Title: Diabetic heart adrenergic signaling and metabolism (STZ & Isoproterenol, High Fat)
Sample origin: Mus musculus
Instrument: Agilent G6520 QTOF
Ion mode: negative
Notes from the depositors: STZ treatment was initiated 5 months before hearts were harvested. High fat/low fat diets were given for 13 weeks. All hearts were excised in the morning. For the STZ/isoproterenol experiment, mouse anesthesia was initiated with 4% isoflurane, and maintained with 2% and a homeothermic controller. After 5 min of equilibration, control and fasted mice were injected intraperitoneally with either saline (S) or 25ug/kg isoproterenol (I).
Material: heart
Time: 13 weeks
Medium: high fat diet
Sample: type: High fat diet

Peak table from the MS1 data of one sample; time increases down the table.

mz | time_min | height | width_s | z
125.023 | 2.04 | 1.0e3 | 12 | -
311.219 | 2.06 | 3.4e3 | 17 | -
529.288 | 2.06 | 2.7e3 | 6 | -
123.004 | 2.06 | 2.4e3 | 16 | -
224.020 | 2.06 | 2.0e3 | 6 | -
168.055 | 2.06 | 1.8e3 | 19 | -
614.267 | 2.06 | 1.5e3 | 11 | -
289.124 | 2.06 | 1.3e3 | 8 | -
425.196 | 2.06 | 1.2e3 | 5 | -
341.286 | 2.06 | 1.1e3 | 16 | -
649.604 | 2.06 | 1.1e3 | 13 | -
163.051 | 2.08 | 3.9e3 | 22 | -
662.253 | 2.08 | 1.6e3 | 6 | -
443.315 | 2.08 | 1.3e3 | 6 | -
632.567 | 2.08 | 1.2e3 | 13 | -
134.039 | 2.08 | 1.0e3 | 14 | -
473.200 | 2.09 | 3.4e3 | 21 | -
287.146 | 2.09 | 2.2e3 | 23 | -
225.012 | 2.09 | 1.5e3 | 12 | -
112.042 | 2.09 | 1.4e3 | 17 | -
228.191 | 2.09 | 1.4e3 | 12 | -
225.171 | 2.09 | 1.3e3 | 18 | -
606.557 | 2.09 | 1.2e3 | 10 | -
793.280 | 2.09 | 1.1e3 | 14 | -
405.279 | 2.09 | 1.1e3 | 14 | -
268.255 | 2.09 | 1.1e3 | 6 | -
620.570 | 2.11 | 4.8e3 | 13 | -
311.276 | 2.11 | 4.1e3 | 13 | -
707.594 | 2.11 | 3.5e3 | 7 | -
648.598 | 2.11 | 3.2e3 | 13 | -
285.085 | 2.11 | 3.1e3 | 16 | 1
599.208 | 2.11 | 3.0e3 | 14 | -
371.048 | 2.11 | 2.8e3 | 12 | 1
310.263 | 2.11 | 2.8e3 | 15 | -
149.000 | 2.11 | 2.3e3 | 10 | -
708.610 | 2.11 | 2.1e3 | 9 | -
699.493 | 2.11 | 2.1e3 | 20 | -
473.362 | 2.11 | 2.0e3 | 12 | -
634.586 | 2.11 | 1.9e3 | 13 | -
578.526 | 2.11 | 1.5e3 | 14 | -
359.098 | 2.11 | 1.5e3 | 16 | -
263.101 | 2.11 | 1.4e3 | 21 | -
660.238 | 2.11 | 1.4e3 | 18 | -
897.602 | 2.13 | 1.9e3 | 22 | -
91.015 | 2.13 | 1.8e3 | 9 | -
786.571 | 2.13 | 1.2e3 | 10 | -
153.047 | 2.13 | 1.2e3 | 8 | -
652.502 | 2.14 | 5.0e3 | 11 | -
260.058 | 2.14 | 3.4e3 | 9 | -
222.085 | 2.14 | 3.0e3 | 24 | -
108.988 | 2.14 | 2.8e3 | 22 | -
870.548 | 2.14 | 2.1e3 | 8 | -
770.528 | 2.14 | 1.6e3 | 11 | -
519.242 | 2.14 | 1.5e3 | 13 | -
439.237 | 2.14 | 1.4e3 | 10 | -
256.046 | 2.14 | 1.2e3 | 11 | -
828.958 | 2.14 | 8.5e2 | 17 | -
794.536 | 2.16 | 5.1e3 | 8 | -
875.565 | 2.16 | 3.6e3 | 10 | -
795.555 | 2.16 | 3.1e3 | 7 | -
819.582 | 2.16 | 3.1e3 | 7 | -
821.569 | 2.16 | 2.8e3 | 11 | -
772.554 | 2.16 | 2.7e3 | 8 | 1
509.336 | 2.16 | 1.9e3 | 4 | -
744.528 | 2.16 | 1.8e3 | 12 | 1
818.578 | 2.16 | 1.7e3 | 13 | -
716.501 | 2.16 | 1.6e3 | 10 | -
449.153 | 2.16 | 1.5e3 | 8 | -
834.547 | 2.16 | 1.5e3 | 8 | -
851.588 | 2.16 | 1.5e3 | 8 | -
804.547 | 2.16 | 1.4e3 | 12 | -
835.601 | 2.16 | 1.4e3 | 10 | -
899.581 | 2.16 | 1.3e3 | 8 | 1
717.503 | 2.16 | 1.3e3 | 19 | -
601.313 | 2.16 | 1.2e3 | 10 | -
269.042 | 2.16 | 1.2e3 | 11 | -
779.536 | 2.16 | 1.0e3 | 9 | -
937.970 | 2.16 | 1.0e3 | 15 | -
736.528 | 2.16 | 9.9e2 | 7 | -
941.169 | 2.16 | 9.6e2 | 6 | -
362.267 | 2.16 | 9.5e2 | 10 | -
742.510 | 2.16 | 9.3e2 | 12 | -
603.461 | 2.18 | 4.2e3 | 7 | -
281.023 | 2.18 | 3.7e3 | 17 | 1
587.296 | 2.18 | 3.6e3 | 10 | 1
395.255 | 2.18 | 3.2e3 | 11 | -
421.283 | 2.18 | 3.1e3 | 9 | 1
419.274 | 2.18 | 2.6e3 | 7 | -
447.305 | 2.18 | 1.4e3 | 6 | -
449.158 | 2.18 | 1.2e3 | 8 | -
778.539 | 2.18 | 1.2e3 | 9 | -
672.561 | 2.19 | 4.6e3 | 15 | -
707.504 | 2.19 | 4.5e3 | 13 | -
421.124 | 2.19 | 3.0e3 | 30 | 1
709.526 | 2.19 | 2.6e3 | 14 | -
751.532 | 2.19 | 2.3e3 | 13 | 1
1166.215 | 2.19 | 1.2e3 | 6 | 1
689.477 | 2.19 | 1.2e3 | 8 | -
942.165 | 2.19 | 9.7e2 | 4 | -
691.479 | 2.19 | 9.4e2 | 4 | -
713.545 | 2.19 | 8.7e2 | 9 | -
850.581 | 2.21 | 2.4e3 | 7 | -
711.536 | 2.21 | 1.7e3 | 15 | 1
449.315 | 2.21 | 9.4e2 | 9 | -
573.296 | 2.21 | 9.2e2 | 12 | -
747.521 | 2.21 | 9.0e2 | 13 | -
1104.217 | 2.21 | 8.9e2 | 11 | -
729.494 | 2.23 | 4.3e3 | 13 | 1
733.517 | 2.23 | 3.1e3 | 14 | -
243.049 | 2.23 | 3.0e3 | 17 | -
669.545 | 2.23 | 2.8e3 | 15 | -
581.327 | 2.23 | 2.6e3 | 6 | -
688.570 | 2.23 | 1.9e3 | 10 | 1
755.516 | 2.23 | 1.7e3 | 7 | 1
818.593 | 2.23 | 1.7e3 | 9 | -
1165.217 | 2.23 | 1.0e3 | 12 | -
639.424 | 2.23 | 8.9e2 | 4 | -
673.562 | 2.24 | 2.5e3 | 15 | -
1089.202 | 2.24 | 2.4e3 | 14 | 1
263.029 | 2.24 | 1.7e3 | 16 | -
613.399 | 2.24 | 1.6e3 | 8 | -
710.531 | 2.24 | 1.3e3 | 7 | -
695.477 | 2.24 | 9.4e2 | 8 | -
615.876 | 2.24 | 9.3e2 | 9 | -
824.945 | 2.24 | 8.5e2 | 13 | -
693.498 | 2.24 | 8.3e2 | 6 | -
1121.978 | 2.26 | 1.6e3 | 20 | -
938.957 | 2.26 | 1.4e3 | 23 | -
737.533 | 2.26 | 1.2e3 | 13 | -
607.358 | 2.26 | 1.2e3 | 7 | -
693.945 | 2.26 | 8.5e2 | 13 | -
1091.201 | 2.28 | 3.1e3 | 14 | 1
1121.656 | 2.28 | 2.4e3 | 11 | 1
1112.948 | 2.28 | 2.1e3 | 16 | 1
185.010 | 2.28 | 1.9e3 | 14 | -
757.521 | 2.28 | 1.6e3 | 11 | -
199.025 | 2.28 | 1.5e3 | 11 | -
827.545 | 2.28 | 1.2e3 | 12 | -
613.873 | 2.28 | 9.7e2 | 12 | -
877.915 | 2.28 | 9.5e2 | 14 | -
745.897 | 2.28 | 9.0e2 | 12 | -
668.547 | 2.29 | 4.8e3 | 16 | -
123.999 | 2.29 | 2.0e3 | 12 | -
674.559 | 2.29 | 1.5e3 | 8 | -
734.519 | 2.29 | 1.4e3 | 14 | -
691.947 | 2.29 | 1.3e3 | 14 | -
710.546 | 2.29 | 1.3e3 | 7 | -
993.914 | 2.29 | 9.6e2 | 11 | -
824.954 | 2.29 | 8.6e2 | 9 | -
700.572 | 2.31 | 2.0e3 | 14 | -
702.573 | 2.31 | 1.7e3 | 6 | -
755.514 | 2.31 | 1.7e3 | 13 | -
637.183 | 2.31 | 1.5e3 | 14 | -
698.569 | 2.31 | 1.4e3 | 12 | -
1009.970 | 2.31 | 1.3e3 | 24 | -
759.534 | 2.31 | 1.3e3 | 12 | -
1161.944 | 2.31 | 9.7e2 | 12 | -
737.307 | 2.31 | 9.6e2 | 12 | -
697.572 | 2.31 | 8.6e2 | 10 | -
493.218 | 2.31 | 8.5e2 | 7 | -
116.920 | 2.33 | 5.0e3 | 14 | -
841.934 | 2.33 | 3.8e3 | 15 | -
991.914 | 2.33 | 2.3e3 | 16 | -
701.556 | 2.33 | 1.7e3 | 4 | -
735.530 | 2.33 | 1.3e3 | 13 | -
465.195 | 2.33 | 1.3e3 | 13 | -
710.917 | 2.33 | 1.0e3 | 11 | -
149.992 | 2.33 | 9.7e2 | 9 | -
321.060 | 2.34 | 3.0e3 | 8 | -
635.182 | 2.34 | 2.4e3 | 16 | -
711.912 | 2.34 | 2.1e3 | 18 | -
1159.952 | 2.34 | 1.9e3 | 17 | -
461.168 | 2.34 | 1.5e3 | 17 | -
515.130 | 2.34 | 1.4e3 | 11 | -
395.077 | 2.34 | 1.4e3 | 8 | -
636.198 | 2.34 | 1.2e3 | 12 | -
736.535 | 2.34 | 9.8e2 | 8 | -
93.027 | 2.36 | 4.2e3 | 8 | -
309.264 | 2.36 | 2.7e3 | 12 | -
537.252 | 2.36 | 1.5e3 | 6 | -
1105.215 | 2.36 | 1.3e3 | 13 | -
205.024 | 2.36 | 9.9e2 | 9 | -
516.284 | 2.38 | 3.8e3 | 10 | -
327.099 | 2.38 | 2.7e3 | 5 | -
146.072 | 2.38 | 2.7e3 | 6 | -
515.278 | 2.38 | 2.2e3 | 6 | -
217.107 | 2.38 | 2.0e3 | 5 | -
317.081 | 2.38 | 1.6e3 | 4 | -
1000.534 | 2.39 | 3.4e3 | 5 | -
331.251 | 2.39 | 3.1e3 | 5 | -
621.575 | 2.39 | 2.3e3 | 7 | -
227.187 | 2.39 | 2.0e3 | 7 | -
707.605 | 2.39 | 1.9e3 | 7 | -
1014.550 | 2.39 | 1.9e3 | 5 | -
319.116 | 2.39 | 1.8e3 | 5 | -
271.085 | 2.39 | 1.8e3 | 10 | -
1016.559 | 2.39 | 1.7e3 | 5 | -
601.304 | 2.39 | 1.5e3 | 13 | -
487.190 | 2.39 | 1.4e3 | 7 | -
472.193 | 2.39 | 1.4e3 | 5 | -
606.548 | 2.39 | 1.3e3 | 8 | -
850.562 | 2.39 | 1.2e3 | 6 | -
513.206 | 2.41 | 5.1e3 | 6 | -
295.213 | 2.41 | 5.0e3 | 7 | 1
802.550 | 2.41 | 4.8e3 | 7 | 1
520.316 | 2.41 | 4.8e3 | 8 | -
460.238 | 2.41 | 4.8e3 | 8 | -
952.533 | 2.41 | 4.5e3 | 7 | 1
980.561 | 2.41 | 4.5e3 | 6 | 1
253.203 | 2.41 | 4.4e3 | 5 | -
1004.565 | 2.41 | 4.2e3 | 7 | 1
632.338 | 2.41 | 3.8e3 | 7 | -
564.329 | 2.41 | 3.6e3 | 5 | -
1018.577 | 2.41 | 2.8e3 | 6 | 1
1002.548 | 2.41 | 2.7e3 | 5 | -
990.550 | 2.41 | 2.7e3 | 6 | 1
804.569 | 2.41 | 2.6e3 | 5 | 1
498.320 | 2.41 | 2.3e3 | 6 | -
242.067 | 2.41 | 2.2e3 | 8 | -
225.174 | 2.41 | 2.1e3 | 4 | -
994.577 | 2.41 | 2.1e3 | 7 | 1
485.244 | 2.41 | 2.1e3 | 12 | -
125.024 | 2.41 | 2.1e3 | 11 | -
305.231 | 2.41 | 2.1e3 | 9 | -
800.538 | 2.41 | 1.9e3 | 8 | -
488.256 | 2.41 | 1.9e3 | 8 | -
501.338 | 2.41 | 1.7e3 | 5 | -
748.500 | 2.41 | 1.6e3 | 9 | 1
716.496 | 2.41 | 1.6e3 | 10 | -
1152.684 | 2.41 | 1.5e3 | 4 | -
299.241 | 2.41 | 1.4e3 | 5 | -
527.279 | 2.41 | 1.3e3 | 5 | -
818.566 | 2.41 | 1.3e3 | 8 | -
168.033 | 2.41 | 1.2e3 | 6 | -
864.532 | 2.41 | 9.9e2 | 10 | -
592.303 | 2.41 | 9.5e2 | 12 | -
928.533 | 2.43 | 4.8e3 | 8 | 1
269.199 | 2.43 | 4.0e3 | 6 | 1
224.057 | 2.43 | 3.8e3 | 8 | -
750.516 | 2.43 | 3.5e3 | 9 | 1
970.577 | 2.43 | 3.5e3 | 8 | 1
954.547 | 2.43 | 3.4e3 | 7 | 1
836.513 | 2.43 | 2.9e3 | 9 | 1
812.512 | 2.43 | 2.4e3 | 10 | 1
966.546 | 2.43 | 2.2e3 | 6 | 1
423.233 | 2.43 | 2.0e3 | 9 | -
944.564 | 2.43 | 2.0e3 | 7 | -
472.304 | 2.43 | 2.0e3 | 5 | -
778.551 | 2.43 | 1.9e3 | 7 | -
1128.651 | 2.43 | 1.8e3 | 4 | -
419.237 | 2.43 | 1.7e3 | 6 | -
889.546 | 2.43 | 1.7e3 | 8 | -
820.570 | 2.43 | 1.6e3 | 13 | 1
968.563 | 2.43 | 1.5e3 | 7 | -
594.331 | 2.43 | 1.4e3 | 7 | -
534.294 | 2.43 | 1.4e3 | 5 | -
839.531 | 2.43 | 1.2e3 | 10 | -
678.325 | 2.43 | 1.0e3 | 10 | -
1061.671 | 2.43 | 1.0e3 | 4 | -
465.101 | 2.43 | 1.0e3 | 7 | -
742.505 | 2.43 | 1.0e3 | 23 | -
744.524 | 2.43 | 9.7e2 | 9 | -
863.534 | 2.43 | 9.5e2 | 18 | -
468.228 | 2.44 | 4.2e3 | 9 | -
479.280 | 2.44 | 3.4e3 | 9 | -
570.324 | 2.44 | 3.4e3 | 8 | -
972.592 | 2.44 | 2.6e3 | 7 | 1
451.262 | 2.44 | 2.3e3 | 7 | -
526.293 | 2.44 | 1.8e3 | 7 | -
356.087 | 2.44 | 1.8e3 | 7 | -
271.212 | 2.44 | 1.6e3 | 6 | -
490.282 | 2.44 | 1.6e3 | 7 | -
762.504 | 2.44 | 1.2e3 | 7 | -
449.245 | 2.44 | 1.2e3 | 7 | -
817.606 | 2.44 | 1.0e3 | 9 | -
145.004 | 2.44 | 1.0e3 | 12 | -
746.493 | 2.44 | 9.5e2 | 11 | -
974.610 | 2.46 | 4.6e3 | 8 | 1
1025.592 | 2.46 | 3.9e3 | 9 | 1
957.569 | 2.46 | 3.8e3 | 6 | -
241.168 | 2.46 | 3.7e3 | 8 | -
918.551 | 2.46 | 3.0e3 | 7 | 1
942.550 | 2.46 | 2.2e3 | 7 | 1
332.042 | 2.46 | 2.1e3 | 7 | -
267.184 | 2.46 | 2.0e3 | 7 | -
664.352 | 2.46 | 1.8e3 | 8 | -
243.181 | 2.46 | 1.7e3 | 8 | -
896.597 | 2.46 | 1.4e3 | 7 | -
444.276 | 2.46 | 1.3e3 | 5 | -
916.564 | 2.46 | 9.5e2 | 5 | -
986.601 | 2.46 | 9.4e2 | 5 | -
448.261 | 2.46 | 9.0e2 | 6 | -
590.289 | 2.48 | 4.2e3 | 8 | 1
124.992 | 2.48 | 2.9e3 | 9 | -
296.067 | 2.48 | 1.7e3 | 7 | -
497.250 | 2.48 | 1.6e3 | 9 | -
636.339 | 2.48 | 1.5e3 | 5 | -
78.953 | 2.48 | 1.2e3 | 9 | -
545.286 | 2.48 | 8.6e2 | 7 | -
239.151 | 2.49 | 1.7e3 | 6 | -
202.096 | 2.49 | 9.4e2 | 14 | -
215.152 | 2.51 | 2.7e3 | 7 | -
431.198 | 2.51 | 2.2e3 | 9 | -
473.242 | 2.51 | 1.4e3 | 7 | -
521.220 | 2.53 | 1.9e3 | 7 | -
467.178 | 2.53 | 1.7e3 | 8 | -
588.240 | 2.53 | 1.4e3 | 11 | -
493.193 | 2.53 | 1.4e3 | 9 | -
794.918 | 2.53 | 9.7e2 | 15 | -
191.062 | 2.54 | 1.6e3 | 22 | -
154.936 | 2.54 | 1.5e3 | 22 | -
617.290 | 2.54 | 8.7e2 | 10 | -
134.885 | 2.56 | 3.6e3 | 16 | -
187.121 | 2.56 | 3.0e3 | 9 | -
136.883 | 2.56 | 1.5e3 | 15 | -
227.055 | 2.56 | 1.3e3 | 15 | -
132.991 | 2.56 | 1.3e3 | 9 | -
263.030 | 2.58 | 2.3e3 | 8 | -
824.516 | 2.58 | 1.7e3 | 4 | -
442.117 | 2.58 | 1.5e3 | 68 | -
659.550 | 2.58 | 1.1e3 | 22 | -
834.494 | 2.58 | 1.1e3 | 23 | -
116.954 | 2.58 | 1.1e3 | 18 | -
480.948 | 2.59 | 8.4e2 | 10 | -
552.275 | 2.61 | 1.3e3 | 7 | 1
498.909 | 2.61 | 9.9e2 | 6 | -
249.065 | 2.61 | 9.6e2 | 10 | -
540.305 | 2.61 | 8.9e2 | 7 | -
826.458 | 2.63 | 1.3e3 | 10 | -
802.533 | 2.63 | 1.2e3 | 21 | -
302.050 | 2.63 | 9.3e2 | 6 | -
808.487 | 2.63 | 8.4e2 | 13 | -
824.499 | 2.64 | 1.9e3 | 11 | 1
826.469 | 2.64 | 1.3e3 | 20 | -
832.483 | 2.64 | 9.6e2 | 12 | -
307.069 | 2.66 | 2.0e3 | 23 | -
849.566 | 2.66 | 1.3e3 | 30 | 1
411.089 | 2.66 | 1.3e3 | 16 | -
850.476 | 2.66 | 9.6e2 | 17 | 1
253.008 | 2.66 | 8.9e2 | 13 | -
380.957 | 2.66 | 8.9e2 | 18 | -
303.008 | 2.66 | 8.4e2 | 5 | -
578.309 | 2.68 | 3.6e3 | 5 | -
810.464 | 2.68 | 1.3e3 | 10 | 1
794.526 | 2.68 | 1.1e3 | 12 | 1
832.499 | 2.68 | 8.7e2 | 13 | -
514.272 | 2.69 | 2.7e3 | 10 | -
172.947 | 2.69 | 2.1e3 | 36 | -
265.028 | 2.69 | 1.9e3 | 20 | -
836.496 | 2.69 | 1.4e3 | 18 | 1
255.074 | 2.69 | 1.0e3 | 17 | -
302.045 | 2.69 | 8.7e2 | 6 | -
411.094 | 2.69 | 8.5e2 | 16 | -
283.094 | 2.71 | 1.1e3 | 4 | -
159.092 | 2.71 | 1.0e3 | 14 | -
844.543 | 2.72 | 9.8e2 | 8 | -
401.082 | 2.74 | 4.0e3 | 16 | 1
492.287 | 2.74 | 1.5e3 | 13 | 1
322.978 | 2.74 | 1.1e3 | 16 | -
854.488 | 2.74 | 9.1e2 | 19 | -
301.005 | 2.76 | 2.4e3 | 13 | -
495.095 | 2.76 | 1.7e3 | 13 | -
324.972 | 2.76 | 1.1e3 | 6 | -
289.050 | 2.76 | 1.1e3 | 22 | -
494.301 | 2.77 | 3.0e3 | 37 | -
552.285 | 2.77 | 1.3e3 | 16 | -
640.172 | 2.79 | 1.8e3 | 10 | 1
598.186 | 2.81 | 3.5e3 | 10 | -
600.198 | 2.81 | 2.5e3 | 15 | 1
1019.574 | 2.81 | 1.5e3 | 13 | 1
838.509 | 2.81 | 1.4e3 | 14 | -
820.549 | 2.81 | 1.1e3 | 14 | -
110.017 | 2.82 | 3.9e3 | 30 | -
578.227 | 2.82 | 2.6e3 | 9 | -
200.044 | 2.82 | 2.4e3 | 29 | -
599.205 | 2.82 | 2.4e3 | 64 | -
1129.466 | 2.82 | 9.4e2 | 6 | -
558.216 | 2.84 | 3.8e3 | 17 | 1
1087.480 | 2.84 | 1.5e3 | 9 | 1
824.532 | 2.84 | 1.2e3 | 16 | -
604.197 | 2.84 | 1.1e3 | 11 | -
548.254 | 2.84 | 1.1e3 | 13 | -
790.303 | 2.84 | 8.7e2 | 12 | -
244.052 | 2.86 | 4.9e3 | 30 | 1
214.036 | 2.86 | 2.9e3 | 16 | -
606.262 | 2.86 | 2.3e3 | 11 | 1
646.585 | 2.86 | 1.9e3 | 28 | -
576.194 | 2.86 | 1.0e3 | 14 | -
562.224 | 2.86 | 9.7e2 | 6 | -
1063.484 | 2.86 | 9.1e2 | 9 | -
236.017 | 2.86 | 8.7e2 | 26 | -
1047.517 | 2.87 | 3.7e3 | 7 | -
1048.534 | 2.87 | 2.4e3 | 4 | -
152.025 | 2.87 | 1.4e3 | 27 | -
968.457 | 2.87 | 1.1e3 | 8 | 1
987.548 | 2.89 | 3.6e3 | 10 | 1
211.066 | 2.89 | 2.0e3 | 12 | 1
309.130 | 2.89 | 1.7e3 | 7 | -
768.314 | 2.89 | 8.6e2 | 14 | -
250.130 | 2.91 | 2.2e3 | 7 | -
